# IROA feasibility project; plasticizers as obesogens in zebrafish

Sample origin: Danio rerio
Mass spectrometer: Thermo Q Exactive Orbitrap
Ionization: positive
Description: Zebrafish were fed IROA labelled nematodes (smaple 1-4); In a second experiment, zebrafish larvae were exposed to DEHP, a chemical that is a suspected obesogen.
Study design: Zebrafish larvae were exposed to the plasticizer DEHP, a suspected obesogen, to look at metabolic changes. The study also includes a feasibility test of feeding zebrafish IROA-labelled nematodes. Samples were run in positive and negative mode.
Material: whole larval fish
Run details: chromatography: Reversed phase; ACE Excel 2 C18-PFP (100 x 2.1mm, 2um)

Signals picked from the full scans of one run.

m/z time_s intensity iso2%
203.034 35 1.1e5 -
261.005 35 6.9e4 -
172.995 35 5.8e4 -
107.476 35 3.6e4 -
94.546 35 2.3e5 -
108.536 35 2.1e5 -
151.994 35 2.0e5 -
195.025 35 1.9e5 -
171.006 35 1.3e5 -
208.954 35 1.3e5 -
105.963 35 1.2e5 -
106.539 35 1.2e5 -
114.497 35 1.2e5 -
123.014 35 1.1e5 -
92.024 35 1.0e5 -
224.955 35 8.3e4 -
182.962 35 7.8e4 -
97.526 35 7.7e4 -
103.526 35 7.5e4 -
163.502 35 7.4e4 -
283.905 35 6.7e4 -
117.997 35 6.6e4 -
275.987 35 5.7e4 -
100.932 35 5.7e4 -
106.037 35 5.7e4 -
234.961 35 3.1e5 -
88.521 35 2.8e5 -
74.531 35 2.1e5 -
74.032 35 2.0e5 -
99.003 35 1.9e5 -
146.508 35 1.9e5 -
93.024 35 1.8e5 -
92.541 35 1.8e5 -
147.025 35 1.6e5 -
200.973 35 1.6e5 -
217.989 35 1.5e5 -
172.009 35 1.5e5 -
89.545 35 1.5e5 -
114.004 35 1.4e5 -
165.051 35 1.4e5 -
